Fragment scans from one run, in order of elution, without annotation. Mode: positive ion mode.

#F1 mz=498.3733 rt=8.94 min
498.3735 100
497.3221 11
497.8219 5
498.3037 3

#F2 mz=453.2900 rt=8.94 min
453.2933 100
453.7895 39

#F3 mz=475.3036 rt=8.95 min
282.2764 100
473.3432 93
475.3012 90
375.2194 43
393.2455 27
283.2806 24

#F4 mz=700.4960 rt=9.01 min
700.4951 100
177.1105 6
309.2950 5
133.0833 3

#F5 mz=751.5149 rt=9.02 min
751.5155 100

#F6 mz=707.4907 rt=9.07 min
707.4888 100

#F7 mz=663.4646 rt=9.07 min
663.4656 100

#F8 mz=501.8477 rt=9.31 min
144.0763 100
133.0863 97
177.1152 58
481.2653 54
377.2056 45
421.2303 43
115.9637 41
289.1603 37

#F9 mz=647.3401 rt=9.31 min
647.3389 100
527.3871 8
645.4235 5

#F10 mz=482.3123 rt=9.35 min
482.3105 100
133.0859 11
177.1077 6
331.1769 5
333.1855 5
144.0763 5
377.2165 4
136.9240 4

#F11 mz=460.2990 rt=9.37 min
460.2979 100
457.7969 10

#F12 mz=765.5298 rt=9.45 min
765.5333 100

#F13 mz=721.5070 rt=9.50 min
721.5054 100
720.4498 2
720.1025 2

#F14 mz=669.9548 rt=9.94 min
144.0775 100
177.1120 86
133.0859 78
377.2153 58
333.1959 53
210.1192 49
221.1350 39
375.1939 33
166.0908 31
188.1012 30

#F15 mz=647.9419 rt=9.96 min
133.0860 100
377.2093 51
144.0768 49
177.1098 47
166.0879 38
221.1357 37
333.1874 32
188.1024 30
102.0680 26
210.1193 23

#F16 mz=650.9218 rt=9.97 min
650.9200 100
647.4697 36
648.4681 28
377.2122 7
177.1107 6
166.0890 5
144.0749 5
133.0861 4
443.3049 4

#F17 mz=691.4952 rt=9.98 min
691.4941 100

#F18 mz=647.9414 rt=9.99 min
133.0867 100
221.1346 74
144.0766 72
166.0899 69

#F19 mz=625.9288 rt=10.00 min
144.0738 100
177.1129 81
133.0867 81
221.1355 50
188.1011 49
134.0884 43
613.3348 36
283.2603 35
166.0859 33
199.1269 31
419.2165 31
377.2146 27

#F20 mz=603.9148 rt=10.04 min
177.1101 100
188.1001 52
457.3063 44
133.0852 42
377.2110 42
166.0892 42
221.1387 39
210.1125 38
441.3115 34
569.3107 31
144.0771 27
134.0890 26
265.1665 26

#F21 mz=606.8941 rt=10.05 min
604.4451 100
603.4410 62
606.8951 47
144.0798 4
133.0872 4
188.1053 3

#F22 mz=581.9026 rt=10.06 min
283.2584 100
133.0870 97
177.1122 77
166.0888 67
221.1364 46
144.0745 42
333.1855 27
377.2122 23
199.1336 22

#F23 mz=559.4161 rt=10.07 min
559.4160 100
133.0864 2

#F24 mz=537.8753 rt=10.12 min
144.0755 100
133.0872 73
377.2088 65
333.1765 57
221.1349 46
177.1154 46
501.3352 43
166.0923 42
525.2906 38
283.2601 38
485.3494 37
463.2534 35
375.1923 34
421.2417 29

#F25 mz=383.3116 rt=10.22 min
383.3113 100
368.3837 5

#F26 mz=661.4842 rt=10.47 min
661.4865 100

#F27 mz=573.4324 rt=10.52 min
573.4323 100
573.5215 2

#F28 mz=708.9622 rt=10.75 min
708.9618 100
166.0880 8
133.0869 7
144.0785 7
221.1366 6
188.1040 5
177.1117 5
377.2115 5
175.0935 4
210.1191 4

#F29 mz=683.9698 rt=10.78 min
133.0862 100
144.0778 92
177.1119 59
166.0887 44
333.1926 40
377.2174 33
421.2318 30
265.1607 26
210.1145 24
155.0918 23
221.1386 22
465.2670 21
178.1165 21

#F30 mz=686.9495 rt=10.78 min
686.9496 100
144.0764 16
133.0875 12
166.0875 9
188.1011 8
333.1858 7
421.2334 6
177.1098 6
221.1392 5

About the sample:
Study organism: Homo sapiens
Acquired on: maXis
Material: child mattress dust
Health: no asthma
Study: Mattress Dust
